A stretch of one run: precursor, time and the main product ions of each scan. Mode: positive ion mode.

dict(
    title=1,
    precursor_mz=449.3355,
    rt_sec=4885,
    mz=[163.0890, 289.2550, 290.1769, 291.2316, 295.2121, 308.2328, 309.1603, 335.2904, 349.4293, 350.1838, 353.4276, 365.2686, 377.0975, 389.1105, 390.0574, 391.0838, 393.1210, 403.4706, 405.4935, 407.4032, 408.3188, 413.1558, 414.2314, 431.3961, 432.3131, 433.1432, 439.8314, 440.7058],
    intensity=[4, 8, 20, 25, 5, 10, 9, 7, 7, 9, 4, 5, 5, 55, 21, 34, 7, 9, 7, 9, 6, 6, 6, 100, 22, 19, 10, 8]
)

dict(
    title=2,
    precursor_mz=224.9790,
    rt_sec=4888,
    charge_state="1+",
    mz=[126.0998, 151.1203, 161.0855, 164.0879, 167.1720, 183.0834, 197.0119, 206.1075, 207.1700, 208.2020],
    intensity=[8, 5, 4, 11, 4, 3, 11, 11, 100, 39]
)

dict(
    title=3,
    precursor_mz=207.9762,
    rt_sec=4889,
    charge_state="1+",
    mz=[86.1132, 94.1243, 99.0868, 112.1335, 138.0498, 139.0530, 150.1615, 151.1174, 152.1305, 164.1786, 167.0417, 179.2007, 180.2051, 189.1702, 190.1716, 191.1670, 193.0407, 194.0305],
    intensity=[40, 18, 29, 45, 64, 48, 34, 42, 28, 53, 54, 24, 28, 96, 100, 41, 24, 30]
)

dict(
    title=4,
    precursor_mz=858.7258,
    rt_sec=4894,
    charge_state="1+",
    mz=[184.0747, 184.8785, 514.5245, 533.4924, 543.2346, 550.5530, 566.5253, 574.5316, 601.5924, 629.7927, 631.6642, 646.7007, 673.9722, 678.1798, 743.6659, 746.7506, 774.4504, 798.7617, 799.6963, 800.7155, 812.5098, 822.0563, 826.7266, 827.8853, 840.7131, 841.6196, 849.3798, 850.4563],
    intensity=[100, 11, 2, 2, 4, 3, 4, 4, 3, 4, 2, 3, 2, 3, 3, 4, 3, 7, 6, 5, 4, 3, 4, 4, 22, 19, 11, 2]
)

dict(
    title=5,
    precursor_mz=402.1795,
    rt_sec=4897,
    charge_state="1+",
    mz=[173.0985, 175.1808, 191.1357, 233.1749, 257.1410, 268.1647, 283.2915, 304.2964, 317.3474, 319.9211, 328.3140, 332.2276, 340.2278, 341.2075, 342.1596, 343.2942, 344.1332, 359.2163, 360.1107, 361.0028, 365.3078, 366.3067, 367.3434, 372.7036, 374.3917, 384.3711, 385.3089, 393.4648],
    intensity=[9, 13, 7, 9, 11, 7, 28, 12, 7, 7, 15, 20, 9, 22, 47, 15, 19, 25, 13, 7, 40, 41, 22, 8, 16, 100, 72, 14]
)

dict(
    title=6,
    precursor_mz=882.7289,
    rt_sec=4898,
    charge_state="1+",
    mz=[184.0404, 504.5209, 505.5041, 526.4801, 591.0209, 594.5419, 599.3906, 600.5349, 602.6348, 616.6343, 625.8153, 668.3486, 699.8424, 739.7701, 740.9287, 767.7124, 768.5831, 771.0475, 797.7089, 801.0388, 807.6118, 822.6456, 823.7728, 824.7633, 839.5975, 864.8145, 865.6522, 877.4541],
    intensity=[100, 5, 5, 5, 7, 8, 6, 5, 9, 27, 5, 5, 5, 5, 9, 5, 7, 5, 29, 5, 5, 28, 37, 9, 12, 43, 18, 5]
)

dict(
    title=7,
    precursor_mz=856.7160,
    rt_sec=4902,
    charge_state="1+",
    mz=[183.9999, 592.6970, 795.9852, 796.8960, 838.5195, 839.7053],
    intensity=[100, 3, 3, 2, 7, 4]
)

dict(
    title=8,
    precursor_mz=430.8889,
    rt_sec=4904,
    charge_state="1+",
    mz=[208.8674, 210.9047, 318.8853, 320.8843, 343.0156, 413.3365],
    intensity=[11, 4, 44, 100, 4, 3]
)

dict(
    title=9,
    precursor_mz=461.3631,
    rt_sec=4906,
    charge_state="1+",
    mz=[85.1083, 141.0808, 155.1726, 289.0635, 301.2852, 303.2658, 321.1934, 359.2651, 376.1234, 379.1477, 389.2064, 398.9400, 401.2561, 402.2880, 403.2546, 404.6505, 405.2803, 415.5090, 419.1701, 420.3027, 425.3058, 431.7985, 433.4637, 443.2935, 444.3515, 452.3660, 456.2769, 459.4085],
    intensity=[7, 25, 18, 25, 7, 20, 15, 10, 9, 8, 7, 9, 59, 11, 19, 7, 9, 24, 17, 11, 13, 11, 13, 100, 61, 25, 7, 18]
)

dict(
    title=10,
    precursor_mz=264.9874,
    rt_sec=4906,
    mz=[221.9924, 222.9763, 223.9779, 224.9785, 247.9715, 264.9868],
    intensity=[8, 100, 51, 16, 3, 82]
)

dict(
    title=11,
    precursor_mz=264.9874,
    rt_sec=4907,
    mz=[109.0409, 123.1100, 124.0821, 127.1507, 147.1043, 149.0441, 163.1981, 165.1735, 167.1321, 169.1673, 177.1417, 179.0993, 180.9959, 193.2209, 199.0237, 205.0907, 206.1595, 207.1874, 209.1519, 218.1674, 219.2312, 221.1999, 223.1618, 228.1721, 229.2064, 246.2104, 247.1736, 250.2142],
    intensity=[4, 10, 7, 5, 4, 5, 6, 4, 7, 3, 10, 5, 9, 5, 4, 27, 11, 19, 5, 5, 17, 10, 3, 4, 16, 7, 100, 4]
)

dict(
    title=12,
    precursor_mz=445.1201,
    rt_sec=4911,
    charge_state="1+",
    mz=[171.0590, 197.1924, 307.3721, 313.2202, 319.2383, 349.0775, 356.1680, 360.1691, 367.1163, 369.2139, 371.1060, 377.1614, 382.2890, 384.2790, 385.1943, 386.4018, 387.2068, 388.0229, 395.3397, 397.3005, 400.3940, 401.4259, 402.1589, 403.3503, 418.0786, 427.3973, 428.4549, 429.1711],
    intensity=[4, 9, 5, 8, 8, 5, 5, 5, 5, 10, 8, 6, 4, 9, 25, 11, 5, 5, 4, 5, 9, 18, 14, 8, 4, 55, 23, 100]
)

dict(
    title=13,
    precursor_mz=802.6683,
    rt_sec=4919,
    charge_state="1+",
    mz=[183.9656, 396.4000, 538.5187, 546.4539, 575.0275, 581.9696, 661.7135, 681.5457, 692.5438, 742.6062, 743.5773, 744.5690, 757.2074, 758.6373, 784.2007, 784.8591, 785.7129],
    intensity=[100, 2, 3, 3, 3, 2, 4, 2, 2, 5, 2, 2, 3, 2, 4, 16, 9]
)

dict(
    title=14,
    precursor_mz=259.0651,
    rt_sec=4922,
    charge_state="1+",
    mz=[90.0403, 113.0777, 131.1386, 133.0703, 151.1602, 152.0555, 157.0245, 159.1022, 171.1339, 172.1321, 175.1117, 185.0398, 187.1767, 188.1487, 199.0402, 199.9025, 201.0377, 203.1133, 213.2102, 215.1270, 216.9873, 223.1572, 227.0804, 230.2023, 231.1703, 240.1495, 241.1443, 242.1074],
    intensity=[7, 6, 5, 4, 6, 6, 22, 7, 4, 6, 22, 4, 7, 10, 38, 12, 10, 5, 13, 11, 45, 5, 10, 17, 29, 28, 100, 41]
)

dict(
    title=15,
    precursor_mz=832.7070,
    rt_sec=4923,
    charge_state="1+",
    mz=[184.0592, 185.0701, 280.9614, 355.1882, 477.3671, 503.1264, 532.2712, 558.5105, 561.6559, 575.5280, 577.2622, 594.6500, 647.6385, 649.7698, 687.5881, 703.3726, 709.5918, 714.6625, 734.0664, 744.7369, 772.4731, 773.4917, 775.6494, 788.2382, 797.1102, 814.7343, 815.7598, 821.4587],
    intensity=[100, 8, 6, 11, 5, 8, 7, 6, 6, 5, 7, 13, 5, 6, 6, 5, 5, 10, 5, 5, 15, 12, 5, 6, 5, 36, 11, 5]
)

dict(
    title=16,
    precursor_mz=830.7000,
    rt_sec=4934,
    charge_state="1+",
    mz=[183.9550, 770.5270, 800.6010, 811.9750, 812.8815],
    intensity=[100, 3, 5, 2, 3]
)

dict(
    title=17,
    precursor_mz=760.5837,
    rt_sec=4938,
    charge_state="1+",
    mz=[183.9896, 281.1373, 282.0559, 282.9974, 355.0930, 429.2383, 431.1521, 504.2249, 505.1443, 547.3607, 619.7082, 676.5636, 698.3263, 700.4631, 701.3722, 716.7427, 725.5834, 728.9542, 742.5948, 743.5872, 744.4714],
    intensity=[100, 8, 3, 4, 2, 3, 7, 7, 10, 10, 4, 2, 4, 6, 5, 2, 3, 2, 16, 14, 2]
)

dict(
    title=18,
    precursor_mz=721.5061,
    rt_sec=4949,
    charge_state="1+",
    mz=[183.9959, 185.0843, 437.2814, 467.4649, 533.4391, 537.6370, 574.7051, 593.1936, 594.3534, 595.4218, 619.1902, 636.4059, 645.6395, 649.9387, 661.4406, 662.5732, 663.8077, 665.4980, 675.4745, 677.3202, 679.7980, 685.7461, 689.1794, 691.3826, 702.8243, 703.4697, 704.6636, 712.3246],
    intensity=[100, 11, 6, 6, 6, 6, 6, 5, 11, 13, 7, 9, 5, 5, 33, 11, 13, 14, 6, 14, 8, 5, 6, 7, 16, 62, 21, 16]
)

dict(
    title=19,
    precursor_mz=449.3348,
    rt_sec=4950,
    mz=[137.0688, 141.0899, 142.0645, 290.2057, 291.2170, 308.3086, 309.1941, 323.0371, 349.1892, 350.0654, 361.2339, 362.9494, 367.1844, 371.2091, 388.9203, 390.0890, 391.1007, 403.4715, 405.2747, 406.0027, 407.1697, 408.1877, 413.2698, 421.3867, 431.2935, 432.2692, 433.2021, 440.3099],
    intensity=[8, 15, 11, 12, 20, 7, 11, 6, 8, 7, 9, 7, 5, 5, 43, 16, 27, 10, 18, 12, 17, 5, 10, 6, 100, 28, 12, 7]
)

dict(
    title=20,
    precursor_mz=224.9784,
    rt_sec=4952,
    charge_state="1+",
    mz=[148.0630, 152.0669, 154.1026, 165.2015, 167.1375, 179.1999, 183.1577, 186.9838, 190.2353, 197.1773, 207.1455, 208.2260],
    intensity=[6, 9, 12, 6, 9, 10, 17, 3, 15, 4, 100, 43]
)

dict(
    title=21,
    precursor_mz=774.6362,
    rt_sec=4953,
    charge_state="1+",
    mz=[184.0002, 184.9399, 351.4029, 409.2344, 592.3936, 638.5390, 697.6379, 731.5813, 756.4723, 757.6539],
    intensity=[100, 2, 2, 2, 2, 2, 3, 7, 17, 9]
)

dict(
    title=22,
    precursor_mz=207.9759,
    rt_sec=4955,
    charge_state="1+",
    mz=[95.0357, 136.0249, 138.0075, 150.1403, 151.0136, 152.0672, 162.1824, 164.1815, 165.1118, 167.1518, 179.1074, 190.1906, 191.0885, 193.0039],
    intensity=[9, 6, 21, 22, 53, 6, 6, 24, 8, 5, 12, 100, 46, 28]
)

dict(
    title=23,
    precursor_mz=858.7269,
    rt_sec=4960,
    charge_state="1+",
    mz=[183.9842, 185.0576, 185.9889, 509.3586, 510.2238, 513.3737, 534.5550, 549.4790, 571.2091, 593.8499, 602.2361, 618.4182, 795.6946, 796.7196, 798.5629, 800.0406, 801.0327, 806.2637, 811.6692, 815.1443, 817.6682, 820.6088, 822.1864, 839.8912, 840.7003, 841.5803, 849.9189, 850.7742],
    intensity=[100, 18, 3, 2, 3, 3, 2, 3, 2, 3, 7, 3, 3, 5, 9, 5, 6, 2, 3, 4, 2, 3, 3, 3, 23, 26, 17, 3]
)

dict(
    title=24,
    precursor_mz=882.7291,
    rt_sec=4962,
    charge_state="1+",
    mz=[184.0033, 393.2371, 504.3297, 555.3164, 581.1782, 594.4392, 600.3987, 601.6811, 610.3593, 614.5242, 616.5414, 617.7771, 626.5359, 702.4646, 739.1510, 775.3157, 797.7933, 803.8577, 822.6158, 823.7694, 824.8663, 838.4644, 840.8329, 846.5137, 847.5630, 864.4604, 865.2208, 866.9053],
    intensity=[100, 6, 6, 5, 10, 9, 7, 5, 6, 7, 5, 5, 4, 5, 6, 5, 25, 5, 26, 54, 11, 10, 6, 5, 5, 34, 9, 6]
)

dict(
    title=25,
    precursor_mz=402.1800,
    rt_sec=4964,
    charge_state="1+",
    mz=[147.0435, 195.0464, 202.0244, 236.2659, 265.2748, 268.1082, 270.1855, 278.1374, 283.2295, 325.2050, 326.3118, 341.3183, 342.1160, 343.1490, 344.0960, 356.2163, 358.2115, 358.9727, 360.7589, 365.3254, 366.3804, 367.1654, 374.1600, 380.1907, 382.0322, 383.4119, 384.1552, 385.2457],
    intensity=[7, 6, 13, 9, 7, 6, 29, 5, 37, 7, 10, 8, 46, 13, 9, 11, 6, 11, 15, 19, 29, 7, 9, 6, 7, 68, 54, 100]
)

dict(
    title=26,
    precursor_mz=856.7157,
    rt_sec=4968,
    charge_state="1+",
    mz=[183.9930, 592.5193, 771.8555, 838.8368, 839.6102, 840.4354],
    intensity=[100, 3, 3, 5, 4, 2]
)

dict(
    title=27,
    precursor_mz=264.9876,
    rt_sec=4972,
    mz=[221.9924, 222.9764, 223.9779, 224.9787, 247.9719, 264.9868],
    intensity=[7, 100, 45, 12, 3, 78]
)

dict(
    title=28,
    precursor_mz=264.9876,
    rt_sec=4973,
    mz=[81.0018, 137.0911, 149.1830, 152.0659, 163.1414, 165.1171, 167.0769, 169.2198, 170.2138, 177.1480, 181.0476, 189.2107, 192.1954, 201.1978, 204.2458, 205.1545, 206.0478, 207.1119, 219.1755, 220.2472, 221.0697, 223.1020, 229.2248, 235.2041, 237.1470, 246.2711, 247.2437, 248.1310],
    intensity=[4, 4, 3, 4, 9, 10, 4, 3, 3, 12, 8, 3, 3, 4, 10, 11, 7, 16, 9, 4, 10, 14, 7, 3, 7, 7, 100, 14]
)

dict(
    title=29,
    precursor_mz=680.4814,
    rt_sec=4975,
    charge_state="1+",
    mz=[177.0961, 311.3263, 355.2147, 397.1618, 452.2908, 515.1683, 551.4759, 568.3477, 583.8521, 584.4648, 585.5983, 599.8921, 619.9246, 620.6611, 622.0582, 622.8176, 623.5420, 624.4611, 637.2908, 644.4163, 645.7516, 648.5330, 652.7239, 661.8937, 662.5477, 663.5474, 665.8588, 670.9276],
    intensity=[6, 10, 8, 10, 6, 6, 8, 15, 8, 5, 7, 8, 33, 16, 16, 7, 9, 49, 5, 19, 11, 8, 6, 17, 100, 86, 13, 6]
)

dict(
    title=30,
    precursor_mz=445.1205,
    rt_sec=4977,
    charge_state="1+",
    mz=[181.1375, 197.1397, 221.0670, 237.0977, 251.0795, 283.9534, 285.0195, 287.1158, 295.2006, 311.3828, 312.3811, 325.1046, 332.6628, 335.3358, 339.1677, 346.3413, 356.1766, 357.1305, 371.3115, 374.1876, 385.2170, 386.9927, 390.9207, 402.3115, 403.3178, 427.3283, 428.2632, 429.2121],
    intensity=[4, 5, 6, 11, 5, 4, 4, 6, 4, 6, 4, 5, 4, 8, 7, 4, 5, 8, 9, 7, 35, 6, 5, 6, 4, 53, 12, 100]
)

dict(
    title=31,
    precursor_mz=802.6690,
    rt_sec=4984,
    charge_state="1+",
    mz=[183.9713, 184.8407, 309.3357, 482.4774, 545.6876, 546.4075, 574.8116, 730.6429, 741.5706, 742.5055, 743.5195, 744.9126, 757.7712, 760.5005, 771.9895, 782.9973, 784.4918, 785.5891],
    intensity=[100, 4, 3, 3, 2, 2, 5, 2, 4, 4, 5, 3, 2, 2, 3, 3, 12, 10]
)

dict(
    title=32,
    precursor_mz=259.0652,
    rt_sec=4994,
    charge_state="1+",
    mz=[95.0790, 97.0079, 112.0303, 117.0126, 119.1510, 121.0837, 128.0945, 131.0500, 132.9951, 139.0655, 149.1671, 159.0045, 163.1857, 177.1673, 181.1626, 189.1512, 199.1044, 211.1278, 213.2135, 214.1317, 215.1446, 216.0057, 217.0288, 224.9478, 230.2575, 231.1572, 241.1740, 242.1485],
    intensity=[3, 3, 4, 3, 3, 6, 3, 3, 5, 4, 6, 16, 4, 7, 3, 5, 15, 7, 16, 6, 16, 5, 35, 11, 9, 22, 100, 39]
)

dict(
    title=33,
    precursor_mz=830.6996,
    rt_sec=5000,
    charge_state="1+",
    mz=[183.9300, 546.3824, 573.5038, 812.6357, 813.5518],
    intensity=[100, 2, 2, 7, 3]
)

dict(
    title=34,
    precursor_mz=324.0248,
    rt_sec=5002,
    mz=[179.0459, 212.2388, 263.9926, 264.9703, 279.2744, 281.2522, 282.2291, 288.2820, 289.1927, 292.0760, 305.2274, 306.2341, 307.1637],
    intensity=[3, 2, 100, 40, 3, 4, 4, 3, 3, 4, 10, 15, 8]
)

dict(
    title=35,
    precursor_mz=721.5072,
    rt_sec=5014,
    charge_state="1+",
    mz=[184.0125, 185.1596, 394.7169, 397.2411, 437.3300, 439.3647, 479.5202, 483.5005, 521.4689, 537.3912, 588.4896, 595.5934, 623.2631, 631.4957, 636.2495, 658.4097, 660.8867, 661.5106, 662.6252, 663.4832, 665.2722, 676.5873, 678.5066, 685.3157, 686.5358, 703.3190, 704.4535, 712.0529],
    intensity=[100, 8, 8, 7, 6, 6, 6, 9, 6, 9, 6, 17, 8, 7, 15, 6, 14, 50, 13, 9, 9, 8, 14, 8, 6, 85, 38, 7]
)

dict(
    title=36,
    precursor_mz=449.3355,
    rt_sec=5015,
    mz=[141.0652, 142.0347, 149.0184, 289.3276, 290.2363, 291.1886, 308.0100, 333.2474, 347.0097, 349.0014, 351.3078, 357.0913, 361.2835, 364.1411, 375.1776, 389.0900, 390.2042, 391.1233, 392.1627, 393.2028, 403.4079, 406.0545, 407.1658, 413.3750, 431.3172, 432.2450, 433.0773, 440.1221],
    intensity=[10, 7, 10, 13, 15, 17, 9, 5, 10, 7, 7, 5, 11, 5, 9, 78, 10, 34, 9, 7, 7, 23, 7, 7, 100, 41, 13, 6]
)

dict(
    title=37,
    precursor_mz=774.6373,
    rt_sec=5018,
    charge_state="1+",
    mz=[184.0449, 382.2640, 418.9759, 518.4841, 591.8719, 643.4414, 688.3719, 689.6738, 714.3428, 715.4734, 729.0656, 731.5393, 756.5994, 757.5176, 774.6473],
    intensity=[100, 2, 2, 2, 2, 3, 2, 2, 2, 4, 3, 12, 14, 7, 68]
)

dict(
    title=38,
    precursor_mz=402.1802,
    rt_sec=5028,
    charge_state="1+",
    mz=[201.9966, 233.0541, 234.0929, 235.1614, 282.1617, 283.3294, 302.2741, 311.3107, 317.1022, 322.1556, 323.9402, 325.3199, 328.3098, 338.9357, 340.1766, 342.1121, 343.1794, 344.1438, 357.3318, 360.1385, 361.4237, 365.3062, 366.3339, 370.2043, 374.1189, 383.3754, 384.3580, 385.2915],
    intensity=[20, 11, 10, 13, 8, 40, 8, 13, 21, 11, 10, 8, 10, 11, 12, 33, 11, 25, 10, 23, 15, 19, 27, 10, 16, 86, 100, 9]
)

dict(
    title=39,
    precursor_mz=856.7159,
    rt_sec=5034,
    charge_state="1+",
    mz=[183.9739, 592.5005, 797.7979, 838.6793, 839.7314],
    intensity=[100, 3, 3, 9, 4]
)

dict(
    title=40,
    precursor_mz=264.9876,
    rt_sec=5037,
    mz=[221.9924, 222.9763, 223.9779, 224.9785, 247.9717, 264.9867],
    intensity=[7, 100, 40, 11, 4, 79]
)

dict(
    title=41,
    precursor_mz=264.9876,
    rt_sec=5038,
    mz=[134.9946, 149.0603, 167.0524, 177.0980, 178.8353, 180.9120, 183.0240, 189.2085, 191.1635, 193.2031, 199.1971, 200.9509, 203.0286, 205.1867, 207.0148, 208.1999, 209.0984, 220.0746, 221.1727, 222.1177, 229.1710, 232.9921, 242.2677, 246.2807, 247.1680, 248.1304],
    intensity=[3, 16, 3, 3, 3, 5, 4, 4, 8, 4, 2, 2, 4, 17, 6, 2, 8, 2, 7, 6, 7, 4, 4, 11, 100, 9]
)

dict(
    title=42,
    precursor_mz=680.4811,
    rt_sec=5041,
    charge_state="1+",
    mz=[309.1218, 325.3264, 329.3401, 330.2145, 424.2974, 439.4032, 521.4383, 550.4387, 551.4737, 556.3842, 567.5334, 568.5000, 595.2100, 603.3367, 608.5310, 620.4537, 622.3286, 624.4849, 634.5187, 635.7549, 638.3812, 644.1795, 648.3358, 652.5341, 661.8677, 662.4730, 663.5143, 671.7162],
    intensity=[7, 8, 7, 8, 13, 7, 9, 10, 7, 6, 14, 11, 13, 14, 9, 45, 28, 40, 7, 13, 8, 8, 18, 15, 10, 100, 92, 12]
)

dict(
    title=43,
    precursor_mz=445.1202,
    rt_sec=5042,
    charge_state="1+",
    mz=[189.7864, 191.2337, 207.2660, 233.2377, 287.2347, 288.1830, 298.1758, 307.1949, 310.0968, 314.2004, 326.3524, 332.9938, 334.2630, 341.0785, 355.1431, 367.1412, 371.4523, 385.2574, 386.0872, 387.2121, 399.2725, 400.1881, 401.3680, 403.1792, 416.4970, 427.2248, 428.1178, 429.1627],
    intensity=[3, 6, 8, 3, 4, 4, 3, 3, 3, 3, 3, 5, 3, 11, 4, 10, 3, 19, 5, 13, 4, 3, 12, 7, 4, 100, 34, 75]
)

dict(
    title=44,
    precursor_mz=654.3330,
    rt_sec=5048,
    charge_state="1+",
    mz=[283.2856, 298.1356, 420.4188, 448.2525, 473.8333, 487.2379, 541.3821, 542.4199, 564.4492, 568.6166, 569.3713, 572.3561, 574.2454, 590.8409, 594.2278, 596.1059, 596.9471, 601.4644, 604.9615, 610.1171, 611.4037, 620.1827, 625.8766, 630.1498, 636.0219, 636.7078, 637.4211, 645.8005],
    intensity=[14, 9, 17, 18, 10, 10, 11, 13, 12, 11, 15, 27, 24, 18, 23, 28, 12, 12, 19, 11, 12, 11, 14, 13, 72, 33, 100, 14]
)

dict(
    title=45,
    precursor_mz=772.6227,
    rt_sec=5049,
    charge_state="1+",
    mz=[183.9742, 348.2936, 373.3401, 412.2521, 424.1193, 516.3013, 615.6285, 616.4587, 628.4780, 631.6399, 634.4204, 645.1877, 657.1903, 660.7180, 670.4866, 684.6849, 695.4698, 710.8519, 712.5698, 713.6536, 729.6870, 737.3497, 738.1021, 742.8314, 745.2361, 754.8789, 755.7122, 770.2286],
    intensity=[100, 6, 4, 5, 8, 5, 4, 4, 5, 4, 5, 10, 4, 5, 4, 5, 6, 9, 21, 12, 15, 8, 4, 8, 11, 46, 20, 6]
)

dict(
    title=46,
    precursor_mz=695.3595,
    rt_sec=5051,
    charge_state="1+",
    mz=[186.1719, 293.1871, 299.1333, 309.3101, 311.1048, 312.2617, 437.0820, 463.2672, 494.4430, 497.6822, 509.1408, 549.4656, 551.4464, 592.0005, 610.0090, 611.0501, 613.4878, 619.4447, 621.3193, 633.7653, 635.1978, 637.2582, 652.1483, 663.3691, 676.7110, 677.5988, 678.4050, 686.6208],
    intensity=[14, 17, 16, 36, 34, 12, 25, 12, 13, 14, 13, 28, 23, 12, 17, 13, 13, 27, 12, 12, 33, 60, 17, 17, 80, 100, 18, 25]
)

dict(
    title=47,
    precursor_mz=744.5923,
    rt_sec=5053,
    mz=[184.0038, 453.6689, 457.3991, 461.2476, 462.1751, 474.4399, 503.5124, 504.3704, 601.3676, 603.6538, 605.0134, 642.6382, 655.6046, 659.3796, 667.5613, 684.3263, 685.4734, 686.1495, 686.8921, 698.8843, 700.3982, 702.4890, 713.9834, 726.4309, 727.4993, 735.0598],
    intensity=[100, 2, 3, 3, 2, 2, 2, 4, 2, 55, 2, 3, 3, 13, 2, 25, 12, 4, 5, 3, 6, 2, 4, 35, 15, 4]
)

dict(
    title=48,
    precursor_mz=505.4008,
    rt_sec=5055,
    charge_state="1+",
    mz=[180.9898, 221.1326, 263.2279, 308.1484, 323.2314, 387.2670, 405.4929, 417.3989, 419.2741, 420.1616, 425.4576, 427.3109, 443.3687, 445.1798, 446.0841, 447.1946, 448.2626, 459.2506, 461.0476, 462.9473, 469.8208, 475.3994, 478.3811, 487.3819, 488.3200, 489.2953, 496.2787, 497.1866],
    intensity=[4, 4, 5, 6, 5, 5, 5, 6, 5, 7, 6, 6, 8, 32, 19, 12, 4, 9, 4, 8, 19, 4, 4, 100, 52, 7, 6, 26]
)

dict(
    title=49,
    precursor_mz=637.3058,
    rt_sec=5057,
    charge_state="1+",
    mz=[283.2663, 309.2778, 337.0229, 393.0857, 427.2778, 469.1175, 525.1794, 581.2418, 637.2979],
    intensity=[2, 2, 8, 19, 3, 5, 43, 100, 11]
)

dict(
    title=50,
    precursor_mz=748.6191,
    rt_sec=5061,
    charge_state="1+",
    mz=[183.9891, 185.0448, 566.7433, 663.2295, 688.5760, 689.4814, 729.6846, 730.5103, 731.5686],
    intensity=[100, 8, 2, 4, 7, 4, 6, 13, 3]
)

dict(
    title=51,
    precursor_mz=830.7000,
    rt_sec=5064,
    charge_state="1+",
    mz=[183.9848, 574.5460, 771.7390, 812.7401],
    intensity=[100, 6, 3, 6]
)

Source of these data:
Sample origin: Homo sapiens
Acquired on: LTQ Orbitrap Velos
Material: cultured lung cells, lipid extract
Method: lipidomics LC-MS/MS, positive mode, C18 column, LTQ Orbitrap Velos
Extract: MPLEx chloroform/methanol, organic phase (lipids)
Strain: Calu-3
Time: 0 h
Treatment: mock infection
Title: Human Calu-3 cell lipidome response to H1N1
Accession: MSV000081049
